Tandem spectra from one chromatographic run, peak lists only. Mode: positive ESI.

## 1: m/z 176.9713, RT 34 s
114.974;100% 128.950;79% 125.002;57% 84.959;53% 78.999;41% 147.987;40% 153.958;40% 158.002;38% 148.959;37% 158.964;30%

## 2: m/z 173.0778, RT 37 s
173.078;100% 150.014;18% 122.016;12% 84.961;9% 132.007;6% 96.054;5% 143.957;5% 120.022;5% 168.017;5% 146.979;5%

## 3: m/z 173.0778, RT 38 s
173.078;100% 84.959;20% 150.017;15% 149.941;12% 132.880;6% 126.100;5% 155.980;5% 97.006;5% 155.008;5% 103.951;4%

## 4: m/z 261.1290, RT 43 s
261.127;100% 213.970;17% 259.116;14% 230.934;13% 244.935;10% 236.956;8% 79.053;7% 231.005;6% 97.106;6% 237.952;6%

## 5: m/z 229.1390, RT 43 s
229.141;100% 181.951;84% 204.967;33% 128.952;19% 108.003;17% 174.985;16% 144.957;16% 186.951;14% 144.923;14% 187.955;13%

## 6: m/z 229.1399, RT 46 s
229.141;100% 186.956;31% 204.969;23% 114.970;22% 181.948;18% 163.934;16% 159.968;14% 100.934;14% 188.920;12% 165.921;10%

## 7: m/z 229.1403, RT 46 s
229.140;100% 204.968;40% 181.950;26% 114.970;25% 128.953;18% 186.963;18% 136.953;13% 205.971;12% 146.959;11% 145.931;10%

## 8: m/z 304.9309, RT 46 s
263.903;100% 303.142;45% 281.917;34% 282.910;17% 270.965;15% 286.918;13% 303.221;12% 237.881;12% 217.150;11% 222.030;10%

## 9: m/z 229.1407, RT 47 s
229.141;100% 117.932;37% 136.953;24% 181.952;23% 200.952;23% 146.961;20% 204.965;19% 128.953;17% 158.913;17% 204.934;15%

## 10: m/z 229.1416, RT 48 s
229.141;100% 181.952;70% 186.955;41% 163.943;34% 204.964;23% 159.971;14% 135.944;10% 152.935;9% 177.983;9% 128.951;8%

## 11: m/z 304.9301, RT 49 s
263.901;100% 245.892;86% 281.913;63% 286.918;32% 303.138;32% 264.907;27% 237.894;20% 265.905;20% 292.232;17% 231.899;14%

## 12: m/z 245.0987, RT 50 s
245.097;100% 185.988;17% 184.930;15% 197.880;13% 177.997;12% 209.923;11% 235.957;11% 181.973;10% 227.034;9% 208.926;9%

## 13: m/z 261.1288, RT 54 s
261.128;100% 210.072;11% 219.928;11% 200.086;8% 237.872;8% 182.977;7% 237.946;7% 234.948;6% 236.948;5% 172.987;5%

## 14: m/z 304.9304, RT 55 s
263.904;100% 281.915;69% 245.896;29% 303.145;27% 255.895;19% 264.903;19% 261.913;19% 178.107;16% 253.889;16% 282.920;15%

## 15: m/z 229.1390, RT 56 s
229.141;100% 204.967;79% 135.945;60% 163.942;56% 186.955;54% 181.951;48% 141.960;31% 128.948;28% 146.957;27% 136.950;26%

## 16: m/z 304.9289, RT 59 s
263.904;100% 281.913;56% 303.138;49% 227.880;29% 282.915;20% 280.877;16% 245.894;16% 257.887;12% 246.905;12% 247.901;11%

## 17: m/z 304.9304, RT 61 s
263.906;100% 227.885;38% 264.902;31% 281.919;28% 303.141;25% 255.890;19% 265.905;15% 261.910;14% 261.151;12% 228.883;12%

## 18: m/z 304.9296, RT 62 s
263.905;100% 281.915;56% 303.144;31% 286.913;21% 246.903;20% 227.883;20% 261.910;18% 264.911;13% 237.884;12% 253.881;12%

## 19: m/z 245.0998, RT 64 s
245.098;100% 204.933;14% 118.093;13% 178.939;11% 222.008;11% 227.944;10% 172.042;10% 219.154;10% 227.903;9% 154.941;8%

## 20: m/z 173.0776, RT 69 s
173.077;100% 84.959;47% 150.012;25% 155.972;16% 148.982;14% 120.978;13% 142.985;13% 124.976;11% 118.942;10% 167.950;10%

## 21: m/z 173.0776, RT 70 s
173.078;100% 84.961;16% 150.013;12% 130.964;10% 102.969;7% 104.007;7% 156.957;5% 78.985;5% 122.019;4% 145.989;4%

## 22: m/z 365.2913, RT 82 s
183.149;100% 156.137;48% 184.153;15% 323.872;7% 278.877;6% 157.140;5% 210.921;5% 213.116;4% 320.830;4% 330.975;4%

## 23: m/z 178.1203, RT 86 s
178.122;100% 153.954;36% 131.975;30% 135.945;27% 150.009;21% 125.964;20% 120.051;18% 169.978;18% 138.964;14% 168.963;14%

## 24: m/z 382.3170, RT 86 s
183.148;100% 156.138;39% 199.128;18% 184.154;18% 331.219;4% 84.083;4% 193.070;3% 373.236;3% 293.213;3% 205.134;3%

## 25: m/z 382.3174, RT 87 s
183.149;100% 156.137;34% 184.153;17% 199.135;6% 293.196;5% 248.119;3% 345.354;3% 183.115;3% 194.091;3% 354.861;3%

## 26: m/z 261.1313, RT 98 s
261.128;100% 162.936;15% 238.960;14% 259.117;12% 214.927;11% 193.012;10% 247.899;10% 235.945;9% 254.955;9% 141.946;8%

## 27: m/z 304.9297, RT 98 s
263.904;100% 245.893;41% 303.142;33% 281.916;29% 226.981;17% 221.919;15% 304.929;13% 190.969;12% 279.909;12% 277.928;12%

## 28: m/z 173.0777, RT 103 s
173.077;100% 150.014;14% 84.959;12% 131.927;10% 124.976;6% 154.965;6% 155.107;6% 99.004;5% 102.969;5% 131.974;5%

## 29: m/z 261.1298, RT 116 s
261.129;100% 201.189;14% 236.892;13% 181.048;12% 192.987;12% 171.943;11% 198.929;11% 172.956;10% 230.906;10% 245.894;10%

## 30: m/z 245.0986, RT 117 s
245.096;100% 163.149;24% 79.053;14% 138.002;14% 235.947;14% 199.132;13% 197.983;13% 201.945;10% 234.955;10% 221.980;7%

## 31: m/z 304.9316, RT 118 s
263.906;100% 281.913;53% 303.139;23% 286.921;19% 227.886;14% 245.901;11% 287.931;10% 282.910;9% 243.947;9% 156.972;8%

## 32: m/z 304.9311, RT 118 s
263.904;100% 254.806;32% 227.886;23% 303.137;23% 264.899;21% 281.917;21% 245.885;19% 265.904;15% 303.233;14% 84.964;13%

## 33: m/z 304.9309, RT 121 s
263.905;100% 281.919;30% 303.146;27% 282.920;15% 286.931;14% 269.926;14% 265.913;12% 287.920;12% 261.917;11% 227.880;10%

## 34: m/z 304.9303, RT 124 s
263.905;100% 281.911;21% 303.149;21% 285.282;18% 227.883;18% 303.232;18% 263.065;14% 304.928;14% 243.873;13% 246.893;13%

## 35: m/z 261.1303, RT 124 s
261.128;100% 117.018;18% 128.968;14% 217.154;14% 227.098;11% 256.893;11% 238.983;11% 152.989;10% 214.905;10% 137.029;9%

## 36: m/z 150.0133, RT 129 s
150.013;100% 107.075;22% 126.022;21% 144.980;18% 124.072;15% 89.059;15% 115.999;12% 141.951;11%

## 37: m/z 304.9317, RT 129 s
263.905;100% 281.917;12% 303.140;12% 235.023;12% 297.913;11% 303.085;11% 237.876;10% 253.879;10% 243.903;9% 225.882;9%

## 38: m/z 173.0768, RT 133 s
173.079;100% 122.018;23% 150.014;13% 109.100;11% 149.936;10% 161.088;7% 151.021;6% 154.939;5% 130.009;5% 131.932;5%

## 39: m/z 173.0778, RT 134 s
173.076;100% 150.013;23% 148.977;16% 161.085;7% 104.007;6% 108.913;6% 150.045;6% 137.059;6% 145.075;6% 90.903;5%

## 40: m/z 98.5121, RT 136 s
96.009;100% 87.006;75% 86.010;17% 80.007;15% 88.023;3%

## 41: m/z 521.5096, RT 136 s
507.502;100% 498.496;60% 507.997;57% 395.483;56% 451.487;53% 392.844;24% 407.740;21% 490.905;21% 360.237;21% 495.319;20%

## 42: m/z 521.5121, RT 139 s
498.495;100% 507.497;77% 451.486;23% 508.005;20% 454.936;16% 498.990;14% 403.450;14% 475.788;13% 413.917;12% 452.014;11%

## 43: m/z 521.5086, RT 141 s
507.501;100% 498.490;74% 451.494;60% 395.483;38% 518.995;32% 442.485;27% 459.134;25% 495.516;21% 393.088;20% 454.761;18%

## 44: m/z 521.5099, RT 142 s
507.499;100% 451.495;95% 498.497;55% 442.480;21% 451.996;20% 404.484;18% 247.931;15% 406.997;13% 229.918;12% 185.950;12%

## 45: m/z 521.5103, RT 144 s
507.499;100% 498.493;68% 451.498;55% 508.007;27% 519.009;20% 395.487;19% 155.991;19% 498.999;19% 391.769;18% 474.538;18%

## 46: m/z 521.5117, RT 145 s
507.499;100% 498.490;83% 442.487;48% 451.493;44% 498.991;34% 519.003;27% 404.494;24% 395.487;21% 460.494;21% 507.991;18%

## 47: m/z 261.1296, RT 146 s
261.130;100% 236.945;11% 254.961;10% 230.934;6% 244.927;6% 195.131;6% 195.017;6% 227.884;5% 246.933;5% 259.079;5%

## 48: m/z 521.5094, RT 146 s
507.493;100% 451.490;88% 395.484;55% 498.491;37% 451.988;26% 499.009;24% 503.275;24% 489.766;23% 245.934;22% 247.923;22%

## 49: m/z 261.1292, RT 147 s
261.129;100% 238.949;7% 134.136;5% 237.947;5% 219.938;4% 151.064;4% 227.037;4% 227.880;4% 237.990;4% 225.100;3%

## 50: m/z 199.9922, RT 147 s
176.975;100% 128.951;62% 114.969;48% 199.996;42% 84.963;15% 158.959;15% 135.032;14% 175.974;13% 194.971;13% 153.952;13%

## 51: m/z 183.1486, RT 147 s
156.138;100% 183.147;76% 113.962;49% 97.968;43% 159.968;39% 131.974;30% 141.955;22% 115.978;13% 118.943;12% 100.074;10%

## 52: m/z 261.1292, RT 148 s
261.129;100% 191.939;7% 230.064;6% 172.969;6% 162.008;5% 230.913;4% 236.918;4% 259.113;4% 215.961;3% 236.949;2%

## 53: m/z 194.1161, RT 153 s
194.118;100% 135.045;22% 89.059;11% 175.092;11% 83.084;10% 87.041;10% 136.047;10% 165.079;10% 131.925;9% 178.989;8%

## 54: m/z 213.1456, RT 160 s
213.147;100% 149.944;17% 162.009;7% 163.962;6% 89.056;6% 210.933;5% 204.903;4% 120.977;4% 129.043;4% 195.130;4%

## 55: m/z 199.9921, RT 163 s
176.973;100% 114.970;31% 158.967;18% 157.135;16% 117.931;13% 93.067;13% 194.987;13% 108.961;12% 132.957;11% 147.981;10%

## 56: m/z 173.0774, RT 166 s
173.078;100% 150.013;25% 149.947;10% 142.983;7% 159.068;6% 132.004;6% 168.023;5% 84.961;5% 122.022;5% 82.062;4%

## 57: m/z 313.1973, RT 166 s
313.196;100% 290.914;16% 311.215;14% 271.151;12% 135.078;8% 280.967;8% 123.004;8% 227.897;8% 306.938;7% 171.055;7%

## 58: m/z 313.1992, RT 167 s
313.197;100% 252.065;20% 92.048;12% 307.184;12% 306.932;11% 311.219;11% 290.168;11% 196.099;10% 295.117;10% 277.219;9%

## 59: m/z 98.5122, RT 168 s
96.009;100% 87.005;58% 88.023;14% 96.033;10% 97.009;6% 88.949;6% 95.010;6% 96.080;3%

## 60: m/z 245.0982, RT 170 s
245.099;100% 198.009;11% 200.055;11% 216.927;11% 174.001;11% 226.180;11% 236.868;10% 226.091;9% 228.113;8%

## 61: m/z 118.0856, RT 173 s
118.087;100% 94.943;15%

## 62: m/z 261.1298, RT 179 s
261.130;100% 259.106;11% 193.137;5% 189.001;4% 81.070;4% 161.017;3% 196.897;3% 198.186;2% 250.034;2% 189.081;2%

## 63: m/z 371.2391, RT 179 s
371.242;100% 329.194;13% 324.150;9% 369.347;8% 297.003;7% 129.052;7% 335.831;6% 105.033;6% 179.107;6% 257.946;6%

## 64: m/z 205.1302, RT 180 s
205.129;100% 178.119;18% 196.128;12% 162.096;7% 183.174;5% 199.962;5% 183.150;4% 165.136;4% 196.098;3% 87.043;2%

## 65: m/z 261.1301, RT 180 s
261.130;100% 254.951;7% 217.069;5% 135.070;5% 188.055;5% 151.111;5% 75.043;4% 251.919;4% 218.926;4% 255.931;4%

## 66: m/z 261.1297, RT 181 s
261.131;100% 259.121;16% 245.088;10% 99.061;8% 144.993;7% 203.178;7% 254.938;7% 177.916;6% 218.925;4% 258.107;4%

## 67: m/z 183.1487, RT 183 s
156.137;100% 183.147;52% 159.969;29% 141.957;17% 113.966;13% 97.965;8% 179.112;6% 161.965;6% 136.952;5% 131.973;5%

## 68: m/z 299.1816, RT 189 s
299.179;100% 256.193;26% 248.933;10% 136.115;10% 281.192;6% 137.096;6% 224.122;6% 257.243;6% 133.081;6% 230.933;6%

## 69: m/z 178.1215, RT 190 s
178.121;100% 91.056;15% 137.130;13% 155.978;13% 108.078;12% 119.048;10% 92.058;9%

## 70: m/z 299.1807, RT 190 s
299.181;100% 209.136;16% 280.205;16% 256.174;15% 252.938;15% 241.186;14% 297.176;13% 172.959;12% 89.060;11% 156.891;10%

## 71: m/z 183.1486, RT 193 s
156.138;100% 183.146;57% 97.969;31% 141.959;18% 159.967;17% 131.973;13% 179.976;8% 179.923;8% 96.972;7% 157.141;7%

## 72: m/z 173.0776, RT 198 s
173.079;100% 150.014;27% 149.937;17% 113.039;12% 140.052;11% 158.058;10% 130.157;9% 150.075;9% 113.065;8% 91.053;8%

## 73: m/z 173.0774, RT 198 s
173.076;100% 128.065;14% 126.996;12% 95.085;11% 85.946;10% 131.068;9% 131.949;9% 125.962;9% 154.944;8% 84.960;6%

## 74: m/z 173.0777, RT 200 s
173.077;100% 145.077;13% 122.016;12% 167.971;10% 132.001;7% 150.016;7%

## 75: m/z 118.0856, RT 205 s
118.088;100% 116.971;13%

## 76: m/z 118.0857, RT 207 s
118.085;100% 92.947;8%

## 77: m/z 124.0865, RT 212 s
124.086;100% 84.689;4%

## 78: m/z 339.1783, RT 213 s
339.174;100% 227.054;70% 279.165;16% 210.118;15% 337.163;13% 169.006;13% 99.985;12% 124.038;12% 185.996;12% 228.055;12%

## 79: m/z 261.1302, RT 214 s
261.129;100% 143.088;13% 172.936;10% 124.118;9% 138.099;9% 133.060;8%

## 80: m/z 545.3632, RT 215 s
545.368;100% 498.492;11% 507.506;8% 508.012;8% 451.497;5% 503.323;5% 442.476;4% 234.856;3% 413.908;3% 245.926;3%

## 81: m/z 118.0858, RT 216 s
118.088;100% 117.956;12% 118.063;10%

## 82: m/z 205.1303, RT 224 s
205.129;100% 178.121;26% 196.130;11% 131.089;5% 179.092;5% 108.064;3% 140.980;3% 180.951;3% 136.949;3%

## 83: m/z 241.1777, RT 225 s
241.176;100% 210.926;10% 212.883;6%

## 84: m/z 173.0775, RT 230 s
173.078;100% 150.018;25% 145.071;12% 96.998;10% 132.962;9% 84.961;9% 99.002;9% 110.976;9% 130.968;9% 156.981;7%

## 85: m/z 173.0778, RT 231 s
173.078;100% 126.980;13% 151.053;8% 138.009;8% 126.923;7% 156.961;7% 83.890;6% 155.974;6%

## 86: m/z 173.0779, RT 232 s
173.079;100% 156.958;13% 132.950;9% 136.068;9% 145.075;9% 145.990;9% 156.887;8% 113.055;7%

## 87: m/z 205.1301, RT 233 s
205.129;100% 178.121;52% 179.128;15% 172.007;11% 196.138;10% 163.115;7% 124.083;6% 196.115;4%

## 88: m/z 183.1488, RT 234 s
156.138;100% 183.146;86% 157.141;25% 167.012;12% 159.968;10% 119.960;10% 179.112;10% 177.975;8% 166.084;7% 132.956;5%

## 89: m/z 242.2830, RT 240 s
242.282;100% 226.737;14% 107.084;10% 156.143;7% 159.966;7% 148.898;5%

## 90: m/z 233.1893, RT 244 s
233.188;100% 217.157;22% 201.129;3% 163.148;3% 184.123;3% 208.916;3% 203.146;3% 210.142;3% 119.087;2% 188.918;2%

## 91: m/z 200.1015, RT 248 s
186.090;100% 165.084;37% 177.087;23% 156.080;13% 172.092;5% 157.072;5% 176.975;4% 177.223;3% 189.062;3% 150.063;3%

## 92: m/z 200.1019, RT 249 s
186.090;100% 165.086;31% 177.085;24% 168.079;5% 156.075;4% 173.096;3% 190.201;3% 198.098;3% 187.096;3% 130.079;2%

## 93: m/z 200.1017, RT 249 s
186.091;100% 177.086;33% 165.086;32% 156.080;12% 195.097;10% 148.062;6% 114.963;6% 165.180;6% 119.949;5% 163.085;4%

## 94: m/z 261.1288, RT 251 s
261.130;100% 198.928;7% 243.082;7% 214.132;6% 168.913;5%

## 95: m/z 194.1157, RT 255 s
194.115;100% 135.044;31% 89.057;19% 125.072;10% 155.020;10% 175.158;10% 189.958;9% 151.096;8%

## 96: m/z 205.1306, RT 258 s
205.128;100% 178.118;26% 168.065;7% 162.064;6% 192.914;6%

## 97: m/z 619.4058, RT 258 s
619.404;100% 159.081;3% 495.998;2% 461.176;2% 615.728;2% 293.196;2% 391.132;2% 180.065;2% 243.939;2% 485.283;2%

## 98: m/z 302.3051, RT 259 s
302.303;100% 102.096;12% 106.087;12% 285.236;11% 197.084;11% 187.108;11% 272.929;10% 285.303;9% 191.038;9% 190.963;8%

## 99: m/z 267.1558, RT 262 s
238.918;100% 117.073;60% 198.876;49% 238.247;49% 95.049;44% 192.911;42% 217.885;42% 219.926;42% 240.001;35% 205.074;33%

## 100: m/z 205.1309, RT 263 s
205.129;100% 178.120;30% 149.081;8% 181.916;7% 188.997;6% 107.062;6%

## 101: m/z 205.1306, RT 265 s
205.128;100% 178.119;23% 177.117;10% 138.980;6% 124.084;5% 196.135;5% 190.016;5%

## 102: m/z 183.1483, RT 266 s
156.138;100% 183.147;70% 117.976;20% 158.976;11% 157.140;6%

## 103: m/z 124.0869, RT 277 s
124.086;100% 123.092;16%

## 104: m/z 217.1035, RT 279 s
217.104;100% 202.123;17% 215.093;4% 173.100;3% 131.073;3% 158.057;2% 210.925;2% 203.134;2% 87.039;1%

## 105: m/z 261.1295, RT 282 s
261.133;100% 190.955;10% 239.878;7% 137.986;6% 169.017;5%

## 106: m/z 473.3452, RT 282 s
473.345;100% 251.046;26% 363.175;25% 419.225;8% 307.110;6% 175.018;4% 252.050;3% 336.180;2% 437.246;2% 269.057;2%

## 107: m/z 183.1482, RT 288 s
156.137;100% 183.151;53% 143.924;18% 178.989;12% 112.108;10%

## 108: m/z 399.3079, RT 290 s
399.306;100% 397.290;11% 83.026;7% 340.855;7% 159.123;6% 375.178;6% 164.977;6% 339.023;6% 267.233;6% 302.878;5%

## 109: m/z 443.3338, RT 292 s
443.333;100% 209.134;11% 208.135;10% 279.164;8% 95.084;5% 327.202;4% 185.888;4% 325.250;4% 182.122;4% 123.078;4%

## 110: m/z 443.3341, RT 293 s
443.334;100% 208.135;13% 137.096;10% 181.123;10% 226.141;9% 324.809;9% 129.096;8% 268.148;7% 225.114;6% 227.146;6%

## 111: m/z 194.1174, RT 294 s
194.116;100% 135.044;65% 107.052;15% 149.958;14% 108.052;11%

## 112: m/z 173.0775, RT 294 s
173.078;100% 131.075;9% 110.978;7%

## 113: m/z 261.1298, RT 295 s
261.129;100% 199.174;9% 239.922;9% 211.916;7% 259.113;6% 239.888;6% 192.872;5%

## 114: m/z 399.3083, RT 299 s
399.309;100% 184.886;4% 194.884;4% 211.067;3% 155.094;3% 201.175;3% 171.044;3% 268.070;3% 358.198;3% 163.146;3%

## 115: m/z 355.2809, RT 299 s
355.284;100% 353.260;14% 109.102;14% 95.090;13% 205.068;12% 124.039;12% 158.066;11% 266.907;10% 353.212;10% 337.165;10%

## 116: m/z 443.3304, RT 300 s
443.332;100% 165.088;40% 237.144;8% 325.242;8% 274.178;5% 167.109;5% 162.904;5% 111.116;5% 319.979;4% 326.236;4%

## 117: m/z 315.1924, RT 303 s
315.193;100% 313.236;7% 279.151;4% 175.042;4% 194.079;4% 222.868;4% 232.921;4% 268.099;2% 83.085;2% 251.198;2%

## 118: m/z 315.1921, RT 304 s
315.192;100% 86.097;16% 313.240;7% 137.094;6% 268.103;5% 82.031;5% 313.154;5% 313.133;4% 196.084;4% 280.261;3%

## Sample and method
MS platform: maXis
Sample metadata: method: RP C18 LC-MS/MS positive, maXis qTOF; run type: blank
Project: AMG 500 antibiotics 09222016
